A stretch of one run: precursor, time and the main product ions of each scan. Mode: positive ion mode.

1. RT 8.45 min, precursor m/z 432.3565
98.9852 [1.000]
432.3548 [0.295]
109.1014 [0.226]
191.1044 [0.188]
325.3124 [0.131]
164.0785 [0.121]
189.0940 [0.117]
192.1109 [0.080]
213.0056 [0.080]
198.9918 [0.066]
91.0507 [0.062]
137.0634 [0.060]
111.1065 [0.059]
151.0985 [0.057]
135.0780 [0.055]
267.0413 [0.053]
405.3472 [0.052]
415.3010 [0.052]
137.1287 [0.050]
176.0833 [0.046]
151.0744 [0.044]
326.3032 [0.044]

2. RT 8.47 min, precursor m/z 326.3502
284.2937 [1.000]
285.3002 [0.135]
324.3290 [0.131]
284.2106 [0.083]
166.0189 [0.049]
84.0797 [0.047]
145.1059 [0.044]
211.9937 [0.042]
143.0888 [0.041]
307.0361 [0.039]
97.1039 [0.037]
242.2040 [0.034]

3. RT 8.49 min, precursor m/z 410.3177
410.3163 [1.000]
151.0762 [0.198]
189.0907 [0.170]
191.1051 [0.136]
150.0667 [0.131]
408.3749 [0.105]
93.0679 [0.103]
98.9858 [0.100]
333.2553 [0.098]
201.1274 [0.093]
135.1148 [0.090]
107.0823 [0.085]
310.3529 [0.082]
149.1242 [0.077]
155.1708 [0.075]
157.1003 [0.075]
218.1301 [0.075]
190.1369 [0.072]
227.1841 [0.072]
274.1875 [0.072]
206.1250 [0.069]
258.1523 [0.069]

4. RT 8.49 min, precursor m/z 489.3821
311.2970 [1.000]
312.2925 [0.164]
487.3241 [0.149]
487.3518 [0.116]
486.3730 [0.069]
339.3373 [0.054]
325.1561 [0.052]
433.2522 [0.047]
444.3666 [0.044]
133.0869 [0.040]
313.3078 [0.037]
372.1828 [0.037]
433.3153 [0.037]
434.2642 [0.037]
487.4801 [0.035]
151.1497 [0.034]
318.1422 [0.034]
277.1971 [0.032]
307.1201 [0.032]
311.2511 [0.030]
312.7191 [0.030]
351.3509 [0.028]

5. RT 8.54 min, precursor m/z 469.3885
469.3872 [1.000]
467.3340 [0.414]
466.5347 [0.135]
467.5404 [0.055]
122.0980 [0.027]
161.0832 [0.024]
189.1620 [0.024]
285.7867 [0.023]
147.1394 [0.021]
467.2465 [0.021]
183.2051 [0.019]
227.1994 [0.019]
467.1908 [0.019]
351.3173 [0.018]
467.6601 [0.018]
101.0613 [0.018]
466.3790 [0.017]
325.2298 [0.017]
264.2667 [0.016]
450.1964 [0.016]
467.4257 [0.015]
325.6935 [0.014]

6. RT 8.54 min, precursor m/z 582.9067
582.9094 [1.000]
311.2938 [0.861]
227.1986 [0.230]
580.4622 [0.182]
580.5256 [0.170]
580.4183 [0.147]
326.6564 [0.142]
405.3870 [0.139]
283.2621 [0.127]
81.0309 [0.114]
151.1468 [0.114]
177.1164 [0.109]
214.1605 [0.109]
231.1906 [0.109]
268.1227 [0.101]
581.3875 [0.101]
273.2032 [0.096]
312.2869 [0.096]
352.2443 [0.096]
567.4780 [0.096]
116.1161 [0.094]
313.3081 [0.091]

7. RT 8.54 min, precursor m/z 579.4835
311.2930 [1.000]
115.1109 [0.815]
283.2620 [0.778]
89.0594 [0.750]
185.1346 [0.704]
334.2371 [0.639]
255.1584 [0.537]
81.0342 [0.491]
154.1113 [0.491]
576.4420 [0.491]
312.2941 [0.463]
299.2348 [0.454]
99.0818 [0.444]
355.2519 [0.435]
117.0931 [0.426]
173.1554 [0.389]
227.1900 [0.389]
79.0571 [0.380]
327.7338 [0.380]
559.4534 [0.380]
463.3911 [0.370]
577.4905 [0.370]

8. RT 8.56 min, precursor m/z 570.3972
570.4016 [1.000]
115.1113 [0.737]
173.1554 [0.546]
185.1348 [0.503]
81.0315 [0.477]
568.4333 [0.299]
233.1743 [0.296]
227.2026 [0.283]
175.1290 [0.280]
203.1624 [0.260]
231.1946 [0.257]
117.0909 [0.234]
476.3631 [0.197]
387.2762 [0.191]
568.5713 [0.181]
283.2657 [0.168]
311.2947 [0.165]
243.1768 [0.161]
445.3115 [0.158]
567.5048 [0.158]
222.1366 [0.151]
174.1575 [0.148]

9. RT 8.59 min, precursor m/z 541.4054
541.4072 [1.000]
199.1282 [0.067]
284.2786 [0.063]
539.5215 [0.053]
283.2619 [0.050]
539.4250 [0.047]
311.2914 [0.044]
444.7525 [0.044]
300.2965 [0.042]
87.0463 [0.041]
231.1156 [0.041]
117.0891 [0.037]
539.3983 [0.036]
293.2478 [0.035]
493.4576 [0.035]
258.1457 [0.034]
263.0916 [0.034]
372.7072 [0.033]
538.4861 [0.033]
539.5759 [0.033]
175.1402 [0.031]
233.1766 [0.031]

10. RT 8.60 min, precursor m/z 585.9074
227.2013 [1.000]
228.2047 [0.277]
583.4169 [0.228]
583.3807 [0.170]
582.9013 [0.135]
199.1688 [0.133]
255.2376 [0.129]
315.2533 [0.113]
156.1014 [0.095]
346.3606 [0.091]
345.3502 [0.089]
199.1320 [0.083]
115.1107 [0.073]
133.1053 [0.073]
277.1894 [0.071]
261.1571 [0.065]
554.3307 [0.065]
387.3566 [0.063]
97.0996 [0.061]
210.1349 [0.061]
456.3451 [0.061]
547.3875 [0.059]

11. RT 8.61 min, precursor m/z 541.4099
541.4088 [1.000]
539.4210 [0.083]
282.2786 [0.076]
522.8863 [0.059]
257.2650 [0.052]
513.0345 [0.042]
341.3313 [0.039]
446.7162 [0.039]
102.0887 [0.038]
538.4632 [0.038]
538.6023 [0.036]
283.2740 [0.035]
440.8011 [0.035]
313.3029 [0.034]
77.0589 [0.033]
465.3183 [0.033]
538.5020 [0.033]
162.1295 [0.031]
204.1400 [0.031]
539.5384 [0.031]
87.0462 [0.029]
142.0242 [0.029]

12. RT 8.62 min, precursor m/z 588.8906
227.1995 [1.000]
588.8839 [0.479]
585.4349 [0.309]
586.4346 [0.179]
199.1309 [0.147]
368.2422 [0.114]
175.1310 [0.111]
199.1686 [0.111]
311.2927 [0.111]
81.0694 [0.096]
585.9089 [0.092]
310.2854 [0.089]
310.3143 [0.085]
215.1265 [0.073]
227.1584 [0.070]
349.2592 [0.068]
348.2498 [0.065]
586.9039 [0.063]
228.9168 [0.061]
187.0926 [0.060]
183.1739 [0.058]
146.1199 [0.055]

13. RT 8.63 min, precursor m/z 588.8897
227.2000 [1.000]
588.8884 [0.440]
585.9049 [0.246]
586.4267 [0.140]
255.2306 [0.130]
115.1114 [0.098]
228.1983 [0.091]
585.4217 [0.089]
199.1299 [0.087]
586.9182 [0.086]
558.0189 [0.085]
175.1314 [0.074]
309.2855 [0.074]
233.1761 [0.067]
490.2894 [0.067]
89.0621 [0.064]
231.2039 [0.062]
310.3165 [0.060]
245.9390 [0.059]
86.0610 [0.058]
362.3478 [0.058]
115.0796 [0.054]

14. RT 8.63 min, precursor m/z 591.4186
588.3868 [1.000]
588.8895 [0.800]
591.4218 [0.563]
589.3834 [0.424]
310.3101 [0.344]
339.3215 [0.222]
117.0907 [0.220]
227.2030 [0.197]
589.8984 [0.192]
311.3084 [0.185]
95.0861 [0.091]
177.1133 [0.091]
133.0845 [0.082]
175.1372 [0.081]
215.1492 [0.079]
309.3242 [0.077]
228.2085 [0.074]
349.2564 [0.074]
146.1112 [0.067]
577.4606 [0.067]
200.1751 [0.062]
373.2806 [0.062]

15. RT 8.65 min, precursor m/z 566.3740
227.1996 [1.000]
566.3748 [1.000]
282.2815 [0.222]
564.3989 [0.130]
133.0892 [0.116]
310.3097 [0.110]
175.1297 [0.106]
178.1194 [0.090]
255.2314 [0.090]
172.1281 [0.080]
117.0908 [0.079]
311.2999 [0.073]
327.3234 [0.072]
183.1775 [0.069]
228.2004 [0.067]
245.1602 [0.057]
563.3281 [0.057]
117.0568 [0.056]
199.1639 [0.056]
545.4996 [0.052]
162.1233 [0.050]
550.4360 [0.050]

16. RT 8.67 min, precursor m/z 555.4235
555.4263 [1.000]
227.2032 [0.137]
228.2044 [0.052]
553.3643 [0.024]
255.2344 [0.023]
255.2074 [0.023]
437.4285 [0.021]
552.5113 [0.021]
279.2082 [0.020]
553.2875 [0.020]
98.9854 [0.017]
319.1293 [0.017]
235.1442 [0.016]
89.0623 [0.015]
126.0907 [0.015]
235.1629 [0.015]
226.0582 [0.014]
519.1391 [0.014]
553.5244 [0.014]
346.2516 [0.014]
181.1242 [0.014]
265.2020 [0.014]

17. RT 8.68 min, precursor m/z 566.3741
566.3746 [1.000]
227.2002 [0.548]
310.3105 [0.238]
563.8948 [0.168]
564.3901 [0.146]
282.2798 [0.117]
311.3095 [0.094]
117.0941 [0.080]
233.1697 [0.068]
87.0418 [0.067]
563.2822 [0.063]
563.4009 [0.061]
564.4851 [0.057]
299.3038 [0.054]
117.0573 [0.049]
228.2089 [0.049]
283.2604 [0.046]
311.2856 [0.044]
357.2701 [0.043]
81.0691 [0.041]
281.2961 [0.040]
284.2980 [0.040]

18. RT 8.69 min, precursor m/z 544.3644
544.3602 [1.000]
227.2009 [0.578]
177.1202 [0.149]
183.1760 [0.137]
117.0888 [0.134]
233.1740 [0.130]
541.8994 [0.130]
542.5201 [0.103]
200.1791 [0.101]
301.2754 [0.096]
539.9014 [0.094]
184.1785 [0.089]
199.1665 [0.089]
182.8917 [0.084]
137.1103 [0.077]
228.1961 [0.077]
507.3437 [0.074]
168.1161 [0.072]
453.9397 [0.072]
138.1265 [0.067]
283.2704 [0.067]
81.0701 [0.065]

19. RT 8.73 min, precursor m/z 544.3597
544.3617 [1.000]
227.1967 [0.199]
541.4111 [0.182]
314.1962 [0.172]
199.1779 [0.155]
228.2013 [0.148]
385.7482 [0.131]
519.2313 [0.120]
116.0376 [0.110]
542.3886 [0.103]
157.1101 [0.100]
173.1280 [0.096]
311.2082 [0.096]
529.4177 [0.096]
541.8879 [0.096]
542.4337 [0.096]
360.0409 [0.093]
117.1335 [0.089]
541.5363 [0.086]
311.3029 [0.082]
429.2936 [0.082]
81.0308 [0.079]

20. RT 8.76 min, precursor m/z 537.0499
282.2774 [1.000]
283.2814 [0.439]
117.0884 [0.328]
233.1741 [0.297]
244.1653 [0.216]
299.3057 [0.206]
186.1251 [0.203]
311.3020 [0.155]
175.1310 [0.149]
240.9001 [0.149]
81.0314 [0.135]
118.0933 [0.125]
89.0615 [0.122]
256.2513 [0.122]
534.5670 [0.118]
151.0738 [0.115]
447.2967 [0.115]
534.2378 [0.108]
228.2068 [0.105]
523.3892 [0.105]
127.1112 [0.101]
154.0354 [0.101]

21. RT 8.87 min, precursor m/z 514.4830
514.4880 [1.000]
242.2506 [0.704]
512.5016 [0.691]
511.3930 [0.654]
496.4822 [0.617]
497.4708 [0.519]
270.2794 [0.506]
198.0651 [0.469]
142.0210 [0.457]
481.1700 [0.444]
98.9851 [0.420]
301.1200 [0.420]
319.2061 [0.395]
396.2787 [0.395]
140.9570 [0.383]
257.2711 [0.383]
121.1014 [0.358]
267.1746 [0.358]
332.2131 [0.358]
376.4031 [0.358]
447.0110 [0.358]
82.9469 [0.346]

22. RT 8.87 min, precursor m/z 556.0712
553.4152 [1.000]
554.4179 [0.630]
117.0941 [0.298]
87.0423 [0.174]
244.1647 [0.161]
137.1068 [0.150]
156.1000 [0.129]
135.1279 [0.121]
175.1320 [0.113]
374.3960 [0.113]
553.8538 [0.113]
219.2113 [0.106]
240.8227 [0.106]
227.1998 [0.098]
215.1445 [0.092]
283.1758 [0.092]
475.6666 [0.092]
233.1733 [0.090]
186.1254 [0.087]
206.1417 [0.084]
553.2760 [0.082]
553.4921 [0.082]

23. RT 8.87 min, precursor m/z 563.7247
282.2794 [1.000]
561.3234 [0.717]
310.3093 [0.659]
117.0921 [0.311]
299.3165 [0.287]
515.3204 [0.252]
283.2800 [0.195]
560.3840 [0.177]
118.0929 [0.147]
123.1200 [0.147]
186.1229 [0.143]
233.1763 [0.143]
187.1213 [0.140]
496.3424 [0.140]
560.5648 [0.133]
244.1647 [0.130]
437.3769 [0.130]
281.2907 [0.116]
87.0375 [0.113]
169.1282 [0.113]
328.3438 [0.109]
197.1097 [0.106]

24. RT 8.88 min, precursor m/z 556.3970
117.0910 [1.000]
553.4120 [0.475]
554.4217 [0.462]
233.1741 [0.374]
175.1340 [0.327]
124.0888 [0.312]
81.0321 [0.301]
87.0450 [0.270]
186.1246 [0.229]
244.1636 [0.158]
215.1383 [0.146]
273.1870 [0.143]
99.0826 [0.140]
163.1514 [0.140]
175.0447 [0.125]
108.0895 [0.122]
220.9067 [0.104]
554.3572 [0.104]
469.4063 [0.099]
113.0949 [0.096]
349.2581 [0.094]
89.0631 [0.091]

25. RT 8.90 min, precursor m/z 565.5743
565.5712 [1.000]
282.2773 [0.898]
310.3092 [0.837]
117.0906 [0.345]
283.2759 [0.187]
563.3842 [0.182]
563.3270 [0.175]
311.3175 [0.153]
300.3201 [0.148]
175.1327 [0.146]
187.1355 [0.119]
215.1343 [0.117]
233.1756 [0.102]
281.2917 [0.095]
380.2633 [0.087]
562.3346 [0.087]
157.1271 [0.085]
261.2209 [0.085]
249.2417 [0.083]
299.2628 [0.080]
115.0828 [0.078]
445.4093 [0.078]

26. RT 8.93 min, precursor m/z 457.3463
457.3426 [1.000]
382.3526 [0.102]
145.0574 [0.084]
184.1202 [0.084]
221.1372 [0.084]
187.0418 [0.081]
256.1585 [0.070]
455.1473 [0.067]
438.4586 [0.064]
454.4202 [0.064]
441.3814 [0.061]
395.3329 [0.058]
419.3444 [0.058]
394.3890 [0.049]

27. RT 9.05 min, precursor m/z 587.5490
587.5523 [1.000]
585.4705 [0.228]
585.4165 [0.175]
244.1684 [0.098]
106.8614 [0.094]
585.5596 [0.094]
169.8966 [0.090]
427.3192 [0.086]
389.2556 [0.081]
117.0947 [0.073]
204.1511 [0.069]
227.2057 [0.069]
565.8182 [0.067]
103.0754 [0.065]
81.0673 [0.063]
479.3234 [0.063]
196.1203 [0.061]
256.2358 [0.061]
409.7713 [0.060]
255.2158 [0.058]
169.1219 [0.056]
173.1529 [0.054]

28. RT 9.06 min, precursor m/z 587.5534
587.5532 [1.000]
186.1230 [0.128]
585.4620 [0.092]
531.2489 [0.088]
419.1371 [0.076]
366.2623 [0.071]
302.7149 [0.069]
585.3640 [0.068]
262.2146 [0.064]
380.8849 [0.064]
233.1891 [0.061]
429.2837 [0.059]
101.0981 [0.057]
257.0771 [0.057]
87.0307 [0.054]
117.0803 [0.054]
188.1085 [0.052]
326.2761 [0.052]
150.1386 [0.050]
292.2433 [0.049]
393.9724 [0.047]
283.2668 [0.045]

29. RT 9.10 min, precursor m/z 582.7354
580.3887 [1.000]
580.8959 [0.542]
117.0908 [0.300]
580.2656 [0.143]
175.1305 [0.138]
299.3177 [0.138]
283.2563 [0.136]
255.2323 [0.122]
580.3278 [0.116]
95.0860 [0.109]
146.0579 [0.101]
81.0686 [0.095]
324.2853 [0.095]
97.0997 [0.093]
310.3214 [0.088]
579.3373 [0.086]
247.8288 [0.083]
371.2248 [0.076]
227.2075 [0.074]
215.1531 [0.072]
574.8951 [0.072]
580.5499 [0.072]

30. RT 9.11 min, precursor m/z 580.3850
580.3865 [1.000]
117.0911 [0.343]
175.1275 [0.229]
215.1449 [0.152]
227.2011 [0.128]
255.2399 [0.126]
81.0297 [0.116]
295.2295 [0.107]
87.0459 [0.105]
277.2266 [0.095]
453.9291 [0.091]
314.2833 [0.086]
577.3895 [0.082]
417.2299 [0.078]
325.2964 [0.076]
313.1927 [0.074]
438.2737 [0.074]
467.3287 [0.074]
244.1628 [0.072]
185.1552 [0.069]
572.4016 [0.069]
578.4983 [0.069]

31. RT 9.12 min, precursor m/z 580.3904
580.3830 [1.000]
117.0903 [0.607]
256.2354 [0.194]
255.2365 [0.181]
273.1924 [0.178]
326.2787 [0.154]
577.9162 [0.141]
577.3714 [0.136]
578.4106 [0.136]
250.2037 [0.131]
215.1453 [0.128]
473.8734 [0.123]
578.4876 [0.120]
228.2062 [0.105]
545.8559 [0.105]
214.1494 [0.102]
282.2820 [0.102]
81.0305 [0.097]
187.1257 [0.097]
302.2071 [0.097]
270.7189 [0.092]
151.0744 [0.089]

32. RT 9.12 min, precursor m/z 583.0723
580.8900 [1.000]
580.3881 [0.817]
215.1468 [0.299]
282.2753 [0.216]
283.2621 [0.211]
186.1257 [0.188]
273.1924 [0.177]
117.0919 [0.155]
280.2652 [0.144]
581.3902 [0.141]
275.0773 [0.136]
580.5248 [0.133]
231.1546 [0.119]
327.3383 [0.119]
435.3148 [0.102]
216.1691 [0.100]
262.1494 [0.097]
302.2178 [0.097]
558.0107 [0.097]
256.2418 [0.094]
329.3422 [0.094]
99.0857 [0.091]

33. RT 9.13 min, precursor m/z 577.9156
186.1240 [1.000]
117.0911 [0.603]
255.2297 [0.438]
227.1998 [0.425]
215.1410 [0.332]
175.1344 [0.298]
576.3689 [0.277]
81.0311 [0.243]
575.3694 [0.216]
575.4164 [0.216]
299.3069 [0.209]
327.3380 [0.185]
331.2092 [0.185]
99.0813 [0.182]
310.3097 [0.178]
146.1148 [0.154]
271.1234 [0.154]
131.0722 [0.147]
244.1658 [0.147]
447.2949 [0.123]
137.1107 [0.120]
235.1598 [0.120]

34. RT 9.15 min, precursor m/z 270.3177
270.3158 [1.000]
200.8407 [0.104]
155.1820 [0.072]
254.2471 [0.072]
189.1160 [0.068]
252.2079 [0.068]
230.1464 [0.063]
168.1028 [0.054]
268.2671 [0.054]
147.0075 [0.045]
235.1612 [0.045]

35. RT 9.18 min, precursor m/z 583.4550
583.4522 [1.000]
581.4361 [0.353]
175.1295 [0.267]
117.0898 [0.238]
255.2363 [0.211]
215.1444 [0.204]
371.2376 [0.177]
580.5486 [0.153]
247.8253 [0.148]
157.1006 [0.133]
273.1895 [0.119]
265.1646 [0.094]
156.0050 [0.090]
581.6629 [0.083]
400.2578 [0.081]
111.1179 [0.079]
112.0794 [0.079]
581.2803 [0.079]
108.0829 [0.076]
525.3429 [0.072]
580.3917 [0.070]
580.8824 [0.070]

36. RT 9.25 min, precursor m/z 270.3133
270.3163 [1.000]
85.0994 [0.103]
224.1933 [0.038]
229.1308 [0.038]

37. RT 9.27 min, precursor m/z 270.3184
270.3168 [1.000]
262.0033 [0.061]
135.0053 [0.047]
99.1120 [0.041]
163.1487 [0.040]
83.0857 [0.030]

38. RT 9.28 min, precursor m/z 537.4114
537.4170 [1.000]
282.2801 [0.809]
299.3062 [0.344]
198.9123 [0.209]
300.3067 [0.147]
283.2825 [0.142]
129.0599 [0.096]
459.2401 [0.096]
284.2917 [0.093]
522.2538 [0.086]
95.0842 [0.084]
200.9076 [0.084]
85.1028 [0.081]
501.2771 [0.079]
534.5468 [0.076]
203.1425 [0.074]
390.1143 [0.074]
419.4119 [0.071]
235.1498 [0.066]
229.2036 [0.064]
506.4861 [0.064]
256.2641 [0.059]

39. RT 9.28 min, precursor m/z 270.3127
270.3158 [1.000]
85.1006 [0.123]
83.0866 [0.069]
210.1973 [0.057]
86.1035 [0.052]
254.2402 [0.050]
226.2215 [0.047]

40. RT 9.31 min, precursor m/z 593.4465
117.0903 [1.000]
310.3097 [0.338]
244.1671 [0.276]
233.1739 [0.273]
327.3413 [0.252]
175.1284 [0.246]
146.1139 [0.242]
186.1230 [0.242]
311.2938 [0.205]
445.2789 [0.195]
271.1813 [0.167]
292.2255 [0.147]
591.4913 [0.140]
79.0651 [0.136]
273.1890 [0.136]
320.2444 [0.136]
137.1056 [0.133]
108.0835 [0.116]
268.9818 [0.116]
487.3299 [0.116]
489.3363 [0.116]
155.9156 [0.113]

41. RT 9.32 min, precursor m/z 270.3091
156.0127 [1.000]
211.1296 [0.782]
100.1173 [0.625]

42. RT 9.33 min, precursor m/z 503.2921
501.3309 [1.000]
457.2763 [0.714]
163.1554 [0.661]
359.2180 [0.518]
412.2804 [0.482]
85.0638 [0.464]
284.2905 [0.464]
435.4123 [0.428]
400.2399 [0.411]
389.2526 [0.393]
458.2861 [0.375]
501.2888 [0.339]
501.3711 [0.321]
500.3463 [0.303]
443.3206 [0.286]

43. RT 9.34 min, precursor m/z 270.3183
99.1117 [1.000]
180.9283 [0.806]
85.1018 [0.710]
179.0855 [0.678]
79.0507 [0.645]
217.1978 [0.645]
253.1848 [0.581]

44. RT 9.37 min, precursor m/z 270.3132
270.3152 [1.000]
85.1088 [0.090]
86.0590 [0.071]
175.1563 [0.061]
156.0213 [0.057]

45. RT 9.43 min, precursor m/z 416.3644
151.0762 [1.000]
416.3656 [0.924]
191.1088 [0.212]
177.0936 [0.127]
205.1172 [0.126]
119.0846 [0.121]
152.0827 [0.088]
150.0675 [0.073]
149.0957 [0.056]
151.1510 [0.050]
347.1591 [0.050]
123.0795 [0.045]
192.1220 [0.045]
246.8753 [0.045]
113.1323 [0.044]
122.0726 [0.044]
139.0749 [0.044]
153.0339 [0.044]
161.0635 [0.042]
175.1348 [0.042]
414.3222 [0.041]
179.1030 [0.038]

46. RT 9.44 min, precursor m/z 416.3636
416.3655 [1.000]
151.0753 [0.450]
191.1069 [0.158]
150.0697 [0.102]
177.0887 [0.055]
152.0793 [0.043]
205.1212 [0.042]
163.0746 [0.033]
123.0803 [0.030]
192.1054 [0.030]
119.0871 [0.024]
175.0917 [0.023]
127.0776 [0.022]
125.1395 [0.021]
83.0831 [0.020]
215.1467 [0.020]
396.3146 [0.020]
85.0997 [0.020]
364.8512 [0.020]
111.1135 [0.019]
267.1018 [0.019]
164.0878 [0.018]

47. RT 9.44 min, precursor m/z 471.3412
471.3371 [1.000]
468.5377 [0.123]
104.9922 [0.118]
228.2082 [0.095]
112.1223 [0.087]
365.2938 [0.083]
205.0898 [0.069]
204.1056 [0.059]
85.0984 [0.057]
254.0546 [0.054]
451.3630 [0.054]
411.3195 [0.052]
171.1033 [0.047]
427.2592 [0.047]
468.2710 [0.043]
468.4029 [0.040]

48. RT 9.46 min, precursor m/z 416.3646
416.3644 [1.000]
151.0754 [0.875]
177.0932 [0.155]
119.0856 [0.148]
152.0784 [0.129]
191.1058 [0.085]
163.0741 [0.078]
149.0974 [0.074]
414.3311 [0.057]
135.0779 [0.055]
137.0615 [0.055]
205.1263 [0.053]
414.2901 [0.052]
165.0922 [0.046]
192.1102 [0.046]
414.3647 [0.046]
163.1479 [0.041]
167.1697 [0.041]
137.1303 [0.035]
289.2337 [0.033]
413.2762 [0.033]
398.9685 [0.031]

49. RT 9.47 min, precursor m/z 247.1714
124.0881 [1.000]
165.1150 [0.165]
206.1442 [0.156]
125.0787 [0.054]
148.0900 [0.054]

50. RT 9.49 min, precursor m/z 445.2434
445.2431 [1.000]
443.3332 [0.553]
399.2309 [0.178]
299.1896 [0.140]
137.1017 [0.126]
400.2493 [0.117]
151.0778 [0.106]
181.1637 [0.100]
323.1996 [0.100]
402.3742 [0.095]
152.9487 [0.086]
224.0608 [0.077]
217.1176 [0.075]
249.1865 [0.069]
399.3524 [0.066]
417.3835 [0.066]
341.1967 [0.063]
285.2527 [0.060]
442.3506 [0.057]
307.2972 [0.049]
402.3485 [0.049]
438.8541 [0.046]

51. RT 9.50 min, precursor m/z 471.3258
469.3582 [1.000]
171.1368 [0.973]
117.0800 [0.789]
133.0985 [0.789]
263.1723 [0.789]
469.3030 [0.763]
143.1384 [0.684]
160.9112 [0.631]
415.2302 [0.631]
188.1379 [0.605]
320.0670 [0.605]
469.2207 [0.579]
82.9473 [0.552]
414.1746 [0.526]
468.5302 [0.500]
119.0131 [0.447]
468.3516 [0.447]
468.4449 [0.447]

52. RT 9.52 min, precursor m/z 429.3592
427.3062 [1.000]
165.0919 [0.625]
149.0965 [0.271]
163.1113 [0.174]
177.0883 [0.117]
319.2604 [0.114]
235.2444 [0.110]
283.2631 [0.104]
205.1235 [0.090]
411.3781 [0.087]
201.1682 [0.084]
175.1152 [0.080]
194.9985 [0.077]
427.1857 [0.077]
175.0769 [0.074]
178.0938 [0.074]
383.2227 [0.074]
133.1027 [0.070]
135.0788 [0.067]
168.0781 [0.067]

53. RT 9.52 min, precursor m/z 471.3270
471.3279 [1.000]
267.1078 [0.103]
306.1806 [0.099]
210.1135 [0.085]
468.8173 [0.070]
349.2372 [0.068]
468.2621 [0.062]
172.1338 [0.056]
190.9011 [0.056]
453.2915 [0.054]
229.1917 [0.045]
339.3053 [0.045]
468.3191 [0.045]
469.3605 [0.045]
132.1068 [0.043]
465.8094 [0.043]
468.4628 [0.039]
369.2169 [0.037]
468.5418 [0.033]

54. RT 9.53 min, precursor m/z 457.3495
291.1256 [1.000]
454.5250 [0.969]
411.2640 [0.907]
335.2577 [0.875]
443.3734 [0.875]
188.0413 [0.781]
98.9845 [0.750]
297.2489 [0.750]
455.2911 [0.750]
123.0144 [0.719]
455.1319 [0.688]
410.3931 [0.657]
416.2975 [0.657]
118.9953 [0.625]
225.1218 [0.625]
452.8144 [0.625]
210.0924 [0.563]

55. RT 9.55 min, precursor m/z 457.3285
187.0338 [1.000]
142.9446 [0.943]
201.1605 [0.857]
291.1130 [0.829]
266.1074 [0.771]
244.2150 [0.714]
255.1163 [0.714]
295.1257 [0.657]
184.1306 [0.628]
271.1101 [0.628]
412.2799 [0.628]
455.3706 [0.571]
228.1998 [0.543]
197.9867 [0.514]
455.0782 [0.486]
455.3387 [0.486]

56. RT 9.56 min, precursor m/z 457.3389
457.3432 [1.000]
389.2648 [0.160]
411.2776 [0.147]
222.1101 [0.140]
455.3283 [0.137]
174.0240 [0.100]
362.7983 [0.077]
454.3337 [0.070]
419.0166 [0.060]

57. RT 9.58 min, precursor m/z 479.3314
98.9846 [1.000]
87.0437 [0.187]
255.2378 [0.102]
427.4605 [0.102]
436.3789 [0.102]
229.2330 [0.094]
476.4160 [0.085]
125.0577 [0.082]
220.1339 [0.076]
227.1933 [0.073]
256.2693 [0.073]
267.1713 [0.073]
282.2739 [0.073]
311.1369 [0.070]
462.4784 [0.067]
477.2599 [0.064]
124.9369 [0.061]
338.2390 [0.061]
421.2416 [0.058]
283.1838 [0.056]
431.3683 [0.056]
268.1751 [0.050]

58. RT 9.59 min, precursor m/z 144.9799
121.9658 [1.000]
144.9821 [0.224]
131.9657 [0.056]
86.0966 [0.053]

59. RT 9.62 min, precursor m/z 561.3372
559.3856 [1.000]
561.3304 [0.738]
559.5156 [0.238]
310.3096 [0.196]
515.3246 [0.110]
124.0878 [0.108]
282.2756 [0.089]
309.2846 [0.086]
445.2737 [0.076]
125.0836 [0.067]
146.1093 [0.055]
121.1028 [0.053]
130.0681 [0.051]
558.4853 [0.051]
299.2989 [0.049]
177.1105 [0.048]
509.2940 [0.046]
235.9920 [0.042]
527.4062 [0.040]
558.0779 [0.040]
281.2931 [0.038]
558.4098 [0.038]

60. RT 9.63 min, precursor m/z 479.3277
479.3237 [1.000]
98.9829 [0.650]
267.1677 [0.275]
227.2013 [0.172]
256.7109 [0.123]
436.3711 [0.120]
186.1253 [0.107]
402.4101 [0.104]
80.9781 [0.100]
99.0442 [0.091]
136.1072 [0.091]
99.9896 [0.087]
153.0879 [0.087]
163.0972 [0.087]
228.2249 [0.087]
477.3514 [0.084]
268.1701 [0.078]
477.2672 [0.078]
284.2887 [0.071]
299.0597 [0.071]
98.9595 [0.068]
218.0455 [0.068]

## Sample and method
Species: Homo sapiens
Acquired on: maXis impact HD
Preparation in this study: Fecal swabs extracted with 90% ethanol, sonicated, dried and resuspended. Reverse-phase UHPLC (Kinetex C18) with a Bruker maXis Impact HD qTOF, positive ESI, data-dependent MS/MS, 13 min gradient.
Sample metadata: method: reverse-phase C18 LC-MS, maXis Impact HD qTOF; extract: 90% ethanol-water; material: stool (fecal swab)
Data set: American Gut Phase 1 - Metabolomics
